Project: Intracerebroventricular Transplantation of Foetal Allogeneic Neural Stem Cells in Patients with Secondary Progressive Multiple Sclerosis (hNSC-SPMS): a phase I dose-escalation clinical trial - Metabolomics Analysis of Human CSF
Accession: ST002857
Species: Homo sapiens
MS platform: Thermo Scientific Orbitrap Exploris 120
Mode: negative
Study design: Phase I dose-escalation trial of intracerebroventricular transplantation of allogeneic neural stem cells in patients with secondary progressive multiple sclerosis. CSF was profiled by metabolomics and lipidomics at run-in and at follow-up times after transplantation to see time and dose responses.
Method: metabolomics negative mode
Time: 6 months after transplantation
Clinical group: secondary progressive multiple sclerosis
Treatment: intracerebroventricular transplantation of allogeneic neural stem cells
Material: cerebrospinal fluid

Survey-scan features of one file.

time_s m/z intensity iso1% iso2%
41 581.0430 1.2e6 - -
41 321.0181 7.6e5 - -
41 128.0353 5.9e5 - -
41 205.0175 5.8e5 - -
41 275.0539 2.3e5 - -
41 349.0492 1.4e6 - -
41 440.9981 1.2e6 - -
41 276.9918 1.0e6 - -
41 177.0404 9.5e5 - -
41 267.0462 9.5e5 - -
41 772.9971 9.0e5 - -
41 431.0522 8.3e5 - -
41 219.0455 6.7e5 - -
41 159.0299 6.0e5 - -
41 118.0510 4.6e5 - -
41 912.9527 3.5e5 - -
41 307.0647 3.1e5 - -
41 358.9948 1.3e6 - -
41 485.0032 1.2e6 - -
41 391.0710 1.1e6 - -
41 309.0681 1.1e6 - -
41 567.0063 1.1e6 - -
41 325.1253 9.5e5 - -
41 555.0773 8.2e5 - -
41 403.0834 8.2e5 - -
41 320.9970 7.7e5 - -
41 213.0493 7.4e5 - -
41 473.0742 7.0e5 - -
41 879.0440 6.9e5 - -
41 343.0622 5.8e5 - -
41 903.0055 5.0e5 - -
41 235.0199 4.7e5 - -
41 125.0244 4.3e5 - -
41 637.0803 4.2e5 - -
41 170.0434 4.0e5 - -
41 186.0384 3.7e5 - -
41 671.0743 3.5e5 - -
41 470.9876 2.6e5 - -
41 139.0013 2.5e5 - -
41 295.0523 2.4e5 - -
41 133.0506 2.1e5 - -
41 222.0620 1.6e5 - -
41 88.0404 1.4e6 - -
41 130.0621 9.5e5 - -
41 458.0745 6.4e5 - -
41 211.0823 4.8e5 - -
41 187.0378 4.1e5 - -
41 425.0653 2.9e5 - -
41 552.9906 2.8e5 - -
41 83.0251 2.4e5 - -
41 341.1090 2.3e5 - -
41 97.0295 1.3e5 - -
42 297.1191 7.4e5 - -
42 197.0316 6.6e5 - -
42 121.0506 6.2e5 - -
42 317.0231 3.5e5 - -
42 589.0717 3.1e5 - -
42 249.0469 3.0e5 - -
42 495.0562 1.8e5 - -
42 199.0587 9.6e5 - -
42 154.0622 6.1e5 - -
42 337.0154 1.1e6 - -
42 85.0295 1.0e6 - -
42 197.0431 8.4e5 - -
42 165.0768 8.3e5 - -
42 191.0197 8.1e5 - -
42 151.0262 8.1e5 - -
42 159.1027 5.9e5 - -
42 83.0138 5.5e5 - -
42 157.0870 5.5e5 - -
42 184.0591 4.8e5 - -
42 131.0714 4.6e5 - -
42 233.0779 4.5e5 - -
42 73.0295 4.5e5 - -
42 245.0642 3.7e5 - -
42 628.9658 2.5e5 - -
42 183.0275 2.2e5 - -
43 233.0303 1.4e6 - -
43 255.0122 1.1e6 - -
43 145.0142 9.9e5 - -
43 642.9812 9.9e5 - -
43 724.9841 6.2e5 - -
43 241.0120 4.8e5 - -
43 353.0725 4.6e5 - -
43 577.0097 3.7e5 - -
43 398.9875 3.2e5 - -
43 167.0438 2.3e5 - -
43 546.9623 2.2e5 - -
43 710.9682 1.9e5 - -
43 511.0268 1.6e5 - -
43 221.0667 1.6e5 - -
43 157.1235 1.4e5 - -
43 738.9998 1.4e6 - -
43 495.0061 1.2e6 17 -
43 164.0717 9.0e5 - -
43 600.9709 7.3e5 - -
43 709.9789 5.1e5 51 -
43 402.9741 4.6e5 - -
43 615.9922 4.5e5 - -
43 803.9601 4.1e5 - -
43 649.0299 4.0e5 - -
43 806.9869 3.6e5 - -
43 370.9925 2.8e5 - -
43 731.0336 2.8e5 - -
43 553.0118 2.6e5 - -
43 673.0279 2.5e5 - -
43 754.9944 2.2e5 - -
43 672.9915 2.0e5 - -
43 836.9976 1.7e5 - -
43 607.0203 1.3e5 - -
43 478.9748 1.3e6 16 -
43 591.0249 1.2e6 17 -
43 248.9968 1.1e6 - -
43 821.0029 8.2e5 - -
43 778.9922 8.1e5 24 -
43 182.0128 6.3e5 - -
43 926.9669 6.1e5 - -
43 666.9423 5.7e5 - -
43 567.0272 5.6e5 - -
43 467.0112 4.6e5 - -
43 246.0748 4.1e5 - -
43 320.9712 4.1e5 - -
43 830.9482 3.4e5 - -
43 764.9771 3.1e5 - -
43 74.0248 3.0e5 - -
43 615.9536 2.9e5 - -
43 794.9657 2.7e5 - -
43 525.0165 2.5e5 - -
43 428.9770 2.2e5 - -
43 288.9895 2.2e5 - -
43 464.9592 2.2e5 - -
43 590.9891 2.0e5 - -
43 654.9617 1.9e5 - -
43 494.9487 1.9e5 - -
43 635.0147 1.8e5 - -
43 480.9905 1.6e5 - -
43 84.9907 1.2e6 - -
43 442.9927 7.4e5 - -
43 620.9678 7.3e5 - -
43 594.9895 5.9e5 - -
43 661.9698 5.9e5 - -
43 755.9534 4.8e5 - -
43 682.9743 4.2e5 - -
43 702.9708 3.9e5 - -
43 124.0016 3.1e5 - -
43 316.9843 2.9e5 - -
43 587.9802 2.7e5 - -
43 628.9819 2.2e5 - -
43 860.9371 2.0e5 - -
43 900.9303 1.9e5 - -
43 712.9834 1.9e5 - -
43 888.9898 1.8e5 - -
43 382.9560 1.8e5 - -
43 740.9791 1.8e5 - -
43 654.9784 1.6e5 - -
44 303.0051 1.2e6 - -
44 385.0081 1.0e6 13 -
44 844.9639 8.3e5 24 -
44 436.9643 5.4e5 - -
44 550.9464 4.3e5 - -
44 553.9881 4.3e5 - -
44 860.9949 3.0e5 - -
44 854.9093 2.5e5 - -
44 549.0145 2.0e5 - -
44 641.4657 2.0e5 - -
44 822.9820 1.7e5 - -
44 595.4916 1.7e5 - -
44 668.9771 7.9e5 - -
44 741.9556 6.4e5 - -
44 153.0170 4.7e5 - -
44 748.9452 4.6e5 - -
44 640.4581 4.5e5 118 -
44 672.9705 3.9e5 - -
44 734.9472 3.4e5 - -
44 750.9799 3.1e5 - -
44 643.9823 2.9e5 - -
44 669.4790 2.8e5 - -
44 585.9654 2.5e5 - -
44 722.9664 2.4e5 - -
44 546.9788 2.3e5 - -
44 572.9755 2.3e5 - -
44 221.0019 2.1e5 - -
44 660.9563 1.9e5 - -
44 397.9751 1.7e5 - -
44 743.9727 1.5e5 - -
44 265.0167 1.4e5 - -
44 720.9503 9.9e5 - -
44 75.0088 8.6e5 - -
44 558.9610 5.1e5 - -
44 685.9304 4.0e5 - -
44 628.4772 3.7e5 - -
44 635.9631 3.2e5 - -
44 909.9252 2.5e5 - -
44 847.9209 2.3e5 - -
44 649.9888 2.2e5 - -
44 849.9369 2.1e5 - -
44 360.9895 8.1e5 - -
44 700.9541 6.0e5 - -
44 587.4761 4.0e5 - -
44 788.9381 3.4e5 - -
